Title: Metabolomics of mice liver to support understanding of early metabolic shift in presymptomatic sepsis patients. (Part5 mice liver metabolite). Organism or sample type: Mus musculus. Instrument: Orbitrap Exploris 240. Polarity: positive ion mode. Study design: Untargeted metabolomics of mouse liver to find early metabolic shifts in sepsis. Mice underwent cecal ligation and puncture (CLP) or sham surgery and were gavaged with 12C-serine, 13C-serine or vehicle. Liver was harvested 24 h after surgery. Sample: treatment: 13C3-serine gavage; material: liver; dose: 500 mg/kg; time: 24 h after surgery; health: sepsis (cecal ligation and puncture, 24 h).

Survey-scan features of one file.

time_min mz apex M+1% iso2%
5.28 348.176 2.4e5 - -
5.28 165.031 2.3e5 - -
5.28 432.257 2.3e5 21 -
5.29 462.220 1.1e6 20 -
5.29 867.437 8.3e5 87 -
5.29 333.192 5.2e5 - -
5.29 240.102 5.0e5 - -
5.29 245.100 4.4e5 - -
5.29 596.600 3.7e5 - -
5.29 409.207 2.7e5 - -
5.29 585.954 2.7e5 100 -
5.29 431.225 2.5e5 - -
5.30 235.111 1.3e6 8 -
5.30 346.197 9.4e5 16 -
5.30 392.203 9.3e5 59 -
5.30 387.271 4.7e5 - -
5.30 544.345 3.7e5 - -
5.30 587.800 3.6e5 80 -
5.30 377.185 3.1e5 - -
5.30 336.155 2.6e5 - -
5.30 463.625 2.2e5 80 -
5.31 72.081 1.3e6 - -
5.31 132.102 1.1e6 - -
5.31 118.086 9.8e5 - -
5.31 320.175 8.9e5 - -
5.31 239.137 8.8e5 - -
5.31 488.283 7.9e5 35 -
5.31 533.235 7.1e5 26 -
5.31 245.150 5.9e5 - -
5.31 361.245 3.0e5 - -
5.31 557.968 2.5e5 - -
5.31 349.154 2.1e5 - -
5.31 331.234 2.1e5 - -
5.32 402.246 1.2e6 18 -
5.32 192.138 8.2e5 13 -
5.32 209.092 5.7e5 - -
5.32 375.238 3.2e5 - -
5.32 192.065 3.1e5 - -
5.33 323.039 9.5e5 16 -
5.33 133.050 6.8e5 - -
5.33 468.252 5.0e5 42 -
5.33 499.215 3.9e5 - -
5.33 480.282 3.6e5 - -
5.33 430.277 3.5e5 20 -
5.33 136.014 3.1e5 - -
5.33 345.224 3.1e5 - -
5.33 451.266 2.8e5 - -
5.33 154.025 2.6e5 - -
5.33 154.038 2.1e5 - -
5.33 417.198 2.1e5 - -
5.33 356.145 2.0e5 - -
5.33 408.224 2.0e5 - -
5.34 297.108 5.7e5 - -
5.34 311.124 5.4e5 - -
5.34 346.091 4.5e5 - -
5.34 293.113 3.8e5 - -
5.34 359.228 3.3e5 - -
5.34 637.354 3.1e5 60 -
5.34 389.203 2.7e5 - -
5.34 115.039 2.3e5 - -
5.34 363.753 2.3e5 - -
5.36 294.145 1.8e6 15 -
5.36 235.658 1.3e6 23 -
5.36 201.123 1.1e6 - -
5.36 279.134 1.1e6 15 -
5.36 432.224 6.8e5 - -
5.36 470.308 5.6e5 - -
5.36 723.415 5.1e5 - -
5.36 294.689 2.4e5 - -
5.37 441.251 1.3e6 50 -
5.37 352.198 1.3e6 18 -
5.37 416.262 6.6e5 20 -
5.37 332.182 3.5e5 - -
5.37 389.170 3.1e5 - -
5.37 373.219 2.6e5 - -
5.37 425.238 2.6e5 - -
5.37 389.238 2.2e5 - -
5.37 318.166 2.0e5 - -
5.38 332.170 2.0e6 19 -
5.38 303.145 1.5e6 16 -
5.38 591.655 1.0e6 89 -
5.38 354.214 5.2e5 - -
5.38 443.993 5.1e5 51 -
5.38 444.244 4.7e5 - -
5.38 250.144 2.4e5 - -
5.38 488.246 2.3e5 - -
5.38 368.549 2.0e5 - -
5.39 403.219 6.9e5 45 -
5.39 572.648 6.5e5 97 -
5.39 150.055 3.8e5 - -
5.39 230.139 3.1e5 - -
5.39 337.080 3.1e5 - -
5.39 81.034 3.1e5 - -
5.39 429.738 2.3e5 - -
5.39 429.989 2.2e5 - -
5.39 454.764 2.2e5 70 -
5.40 380.149 4.4e5 - -
5.40 633.321 3.2e5 - -
5.40 483.286 3.0e5 - -
5.40 510.939 2.9e5 94 -
5.40 543.637 2.8e5 79 -
5.40 590.293 2.8e5 - -
5.40 765.905 2.2e5 74 -
5.41 485.359 1.1e6 25 -
5.41 411.745 7.3e5 43 -
5.42 144.066 4.5e5 - -
5.42 278.117 4.3e5 - -
5.42 282.142 3.1e5 - -
5.42 389.203 2.5e5 - -
5.44 167.081 5.8e5 - -
5.44 494.746 5.5e5 54 -
5.44 467.741 4.7e5 44 -
5.44 235.111 3.6e5 - -
5.45 391.201 2.0e6 19 -
5.45 147.047 1.6e6 7 -
5.45 104.053 1.4e6 - -
5.45 252.109 1.2e6 9 -
5.45 199.144 9.5e5 11 -
5.45 340.184 5.8e5 - -
5.45 300.192 3.4e5 - -
5.45 298.115 3.4e5 - -
5.45 241.118 3.1e5 - -
5.45 136.062 2.7e5 - -
5.46 465.293 1.4e6 46 -
5.46 281.113 4.2e5 - -
5.46 438.738 2.2e5 - -
5.47 551.319 1.0e6 32 -
5.47 361.198 6.7e5 - -
5.47 247.129 3.1e5 - -
5.47 477.774 2.6e5 59 -
5.47 265.195 2.6e5 - -
5.47 386.186 2.5e5 - -
5.47 381.213 2.4e5 - -
5.47 361.154 2.0e5 24 -
5.48 501.253 1.5e6 57 -
5.48 489.778 1.0e6 50 -
5.48 326.854 5.1e5 62 -
5.48 340.198 4.8e5 - -
5.48 414.264 2.7e5 - -
5.48 239.149 2.1e5 - -
5.49 332.170 1.0e6 17 -
5.49 161.092 3.7e5 - -
5.49 393.225 2.2e5 - -
5.49 185.092 2.1e5 - -
5.50 219.134 1.2e6 - -
5.50 267.098 9.5e5 - -
5.50 288.192 8.4e5 - -
5.50 432.224 8.3e5 - -
5.50 304.176 8.0e5 10 -
5.50 252.159 6.7e5 16 -
5.50 274.140 6.2e5 - -
5.50 279.137 4.7e5 14 -
5.50 362.192 4.1e5 - -
5.50 133.061 3.6e5 - -
5.50 354.115 3.6e5 - -
5.50 439.241 3.5e5 - -
5.50 120.044 3.3e5 - -
5.50 667.334 3.2e5 - -
5.50 554.782 3.2e5 49 -
5.50 320.174 2.8e5 - -
5.50 310.140 2.7e5 - -
5.50 296.122 2.4e5 - -
5.50 261.144 2.3e5 - -
5.50 433.752 2.1e5 - -
5.51 196.118 1.7e6 11 -
5.51 157.110 1.1e6 - -
5.51 231.134 9.2e5 - -
5.51 274.061 8.9e5 - -
5.51 664.172 7.9e5 32 27
5.51 484.756 7.4e5 51 -
5.51 303.166 6.1e5 - -
5.51 156.104 5.5e5 - -
5.51 401.185 4.9e5 - -
5.51 237.087 4.5e5 - -
5.51 137.087 4.2e5 - -
5.51 325.148 3.9e5 - -
5.51 126.118 3.7e5 - -
5.51 573.306 3.0e5 - -
5.51 543.799 2.7e5 58 -
5.51 685.393 2.6e5 68 -
5.51 214.119 2.5e5 - -
5.51 175.134 2.4e5 - -
5.51 138.093 2.4e5 - -
5.51 387.272 2.4e5 - -
5.51 370.208 2.3e5 - -
5.51 685.143 2.2e5 111 -
5.52 127.050 1.1e6 - -
5.52 104.053 1.1e6 - -
5.52 276.155 7.8e5 - -
5.52 502.262 5.3e5 - -
5.52 187.108 3.3e5 - -
5.52 243.097 2.4e5 - -
5.54 360.214 1.2e6 44 -
5.54 567.877 8.2e5 60 -
5.54 302.160 7.9e5 - -
5.54 529.832 7.7e5 47 -
5.54 298.137 4.9e5 - -
5.54 606.328 3.9e5 58 -
5.54 348.177 3.7e5 - -
5.54 544.769 3.3e5 - -
5.54 390.188 2.7e5 - -
5.54 100.076 2.4e5 - -
5.54 385.208 2.4e5 - -
5.54 378.921 2.2e5 65 -
5.55 215.139 1.3e6 12 -
5.55 307.708 1.2e6 33 -
5.55 251.106 1.1e6 - -
5.55 667.844 1.1e6 61 -
5.55 171.113 5.7e5 - -
5.55 209.102 4.2e5 - -
5.55 130.086 4.1e5 - -
5.55 710.850 3.6e5 67 -
5.55 280.669 3.2e5 - -
5.55 389.253 3.0e5 - -
5.55 669.393 2.9e5 79 -
5.55 474.304 2.7e5 - -
5.55 446.598 2.1e5 - -
5.56 266.011 1.3e6 9 11
5.56 421.256 1.2e6 - -
5.56 331.234 3.9e5 - -
5.56 368.145 3.5e5 - -
5.56 352.214 3.1e5 - -
5.56 134.081 3.0e5 - -
5.56 542.275 2.9e5 - -
5.56 107.049 2.7e5 - -
5.56 167.083 2.5e5 - -
5.56 317.182 2.4e5 - -
5.56 418.266 2.3e5 - -
5.56 389.237 2.2e5 - -
5.57 550.163 1.5e6 31 -
5.57 375.224 1.4e6 18 -
5.57 131.049 1.2e6 12 -
5.57 347.193 1.1e6 - -
5.57 385.085 9.7e5 21 -
5.57 103.054 6.6e5 - -
5.57 485.308 6.0e5 - -
5.57 487.257 5.9e5 47 -
5.57 714.235 5.6e5 - -
5.57 549.155 4.6e5 - -
5.57 572.145 4.6e5 - -
5.57 405.228 4.4e5 - -
5.57 369.175 4.4e5 - -
5.57 331.165 3.5e5 - -
5.57 413.124 2.5e5 - -
5.58 373.256 7.8e5 - -
5.58 349.154 5.6e5 - -
5.58 246.145 5.5e5 - -
5.58 247.111 4.1e5 - -
5.58 150.058 3.2e5 - -
5.58 271.109 3.2e5 - -
5.58 304.187 2.8e5 - -
5.58 519.322 2.6e5 102 -
5.58 778.480 2.3e5 - -
5.59 361.245 5.1e5 - -
5.59 381.177 2.4e5 - -
5.59 361.208 2.3e5 - -
5.60 417.246 6.3e5 22 -
5.60 555.307 4.4e5 58 -
5.60 310.174 4.3e5 - -
5.60 670.350 2.9e5 - -
5.60 542.330 2.5e5 - -
5.60 360.167 2.3e5 - -
5.60 300.217 2.1e5 - -
5.61 416.262 5.7e5 15 -
5.61 213.160 5.5e5 - -
5.61 282.142 5.0e5 - -
5.61 345.224 3.6e5 - -
5.61 281.107 3.3e5 - -
5.61 568.296 3.0e5 - -
5.61 222.149 2.1e5 - -
5.62 570.325 1.3e6 31 -
5.62 476.271 1.2e6 21 -
5.62 328.094 1.2e6 11 -
5.62 485.358 1.1e6 28 -
5.62 283.129 8.5e5 - -
5.62 242.150 6.3e5 - -
5.62 409.245 6.3e5 - -
5.62 338.859 5.9e5 60 -
5.62 311.687 5.1e5 33 -
5.62 357.866 4.4e5 58 -
5.62 132.102 4.1e5 - -
5.62 737.503 3.2e5 44 -
5.62 507.785 3.1e5 61 -
5.62 631.792 2.7e5 74 -
5.62 536.296 2.7e5 48 -
5.62 225.121 2.5e5 - -
5.62 522.304 2.2e5 - -
5.62 233.132 2.1e5 - -
5.62 425.766 2.1e5 46 -
5.62 331.198 2.0e5 - -
5.62 402.235 2.0e5 - -
5.63 316.212 7.4e5 - -
5.63 290.171 7.1e5 - -
5.63 368.145 5.9e5 24 -
5.63 419.779 4.9e5 - -
5.63 376.263 4.5e5 - -
5.63 221.092 4.0e5 - -
5.63 530.264 2.9e5 53 -
5.63 157.133 2.7e5 - -
5.63 312.153 2.6e5 - -
5.63 379.209 2.1e5 - -
5.65 275.100 2.0e6 13 -
5.65 136.076 1.1e6 - -
5.65 295.129 1.1e6 15 -
5.65 399.266 3.5e5 34 -
5.65 236.092 3.2e5 - -
5.65 418.266 3.2e5 - -
5.65 557.787 2.6e5 51 -
5.65 396.874 2.2e5 - -
5.66 465.743 1.3e6 53 -
5.66 302.196 1.0e6 - -
5.66 153.041 5.1e5 - -
5.66 331.234 4.6e5 - -
5.67 89.060 1.1e6 - -
5.67 133.086 9.0e5 - -
5.67 217.105 5.2e5 - -
5.67 177.112 3.6e5 - -
5.67 303.132 3.3e5 - -
5.67 274.176 3.0e5 - -
5.67 398.142 3.0e5 - -
5.67 390.187 2.9e5 - -
5.67 319.140 2.7e5 - -
5.67 269.088 2.6e5 - -
5.67 286.176 2.4e5 - -
5.67 107.070 2.2e5 - -
5.68 477.293 1.5e6 53 -
5.68 549.781 1.3e6 58 -
5.68 241.116 8.7e5 - -
5.68 401.287 8.2e5 21 -
5.68 382.245 7.9e5 - -
5.68 359.240 4.1e5 - -
5.68 389.251 3.8e5 22 -
5.68 173.128 3.2e5 - -
5.68 380.216 3.2e5 41 -
5.68 201.123 3.0e5 - -
5.68 189.123 2.7e5 - -
5.68 247.129 2.6e5 - -
5.68 449.790 2.4e5 - -
5.68 576.298 2.1e5 - -
5.69 292.133 1.2e6 - -
5.69 324.155 1.1e6 19 -
5.69 549.234 1.0e6 24 -
5.69 377.146 9.2e5 20 -
5.69 137.046 7.9e5 - -
5.69 251.077 7.8e5 17 -
5.69 444.293 5.5e5 - -
5.69 494.261 4.7e5 - -
5.69 273.059 4.5e5 - -
5.69 399.253 2.8e5 41 -
5.69 346.137 2.7e5 - -
5.69 514.262 2.7e5 - -
5.69 362.192 2.6e5 - -
5.69 659.024 2.4e5 103 -
5.69 357.213 2.3e5 - -
5.69 331.198 2.2e5 - -
5.69 494.746 2.1e5 - -
5.70 505.611 5.2e5 78 -
5.70 468.245 4.8e5 29 -
5.70 480.714 2.8e5 42 -
5.70 347.680 2.4e5 - -
5.70 437.250 2.3e5 - -
5.70 767.094 2.1e5 - -
5.70 544.314 2.1e5 - -
5.70 537.817 2.0e5 - -
5.71 382.180 1.7e6 19 9
5.71 233.150 1.4e6 - -
5.71 616.322 1.3e6 91 -
5.71 667.877 4.0e5 60 -
5.71 445.587 3.2e5 62 -
5.71 817.405 2.0e5 47 -
5.71 334.197 2.0e5 - -
5.73 229.118 9.0e5 10 -
5.73 72.081 8.3e5 - -
5.73 421.275 8.0e5 78 -
5.73 225.121 7.7e5 - -
5.73 631.409 5.5e5 78 -
5.73 69.045 4.9e5 - -
5.73 546.793 4.8e5 44 -
5.73 104.071 3.3e5 - -
5.73 330.202 2.4e5 - -
5.73 212.092 2.2e5 - -
5.73 371.265 2.2e5 - -
5.73 348.177 2.0e5 - -
5.74 340.198 1.7e6 17 -
5.74 268.127 1.2e6 - -
5.74 522.666 8.5e5 86 -
5.74 317.161 6.1e5 - -
5.74 228.134 3.6e5 - -
5.74 574.310 2.6e5 57 -
5.74 331.234 2.3e5 - -
5.75 384.772 1.1e6 51 -
5.75 413.607 8.9e5 81 -
5.75 373.281 8.1e5 20 -
5.75 460.217 7.1e5 53 -
5.75 357.747 6.6e5 46 -
5.75 619.906 5.3e5 77 -
5.75 615.283 3.5e5 - -
5.75 256.850 3.4e5 - -
5.75 286.175 2.9e5 - -
5.75 300.202 2.8e5 - -
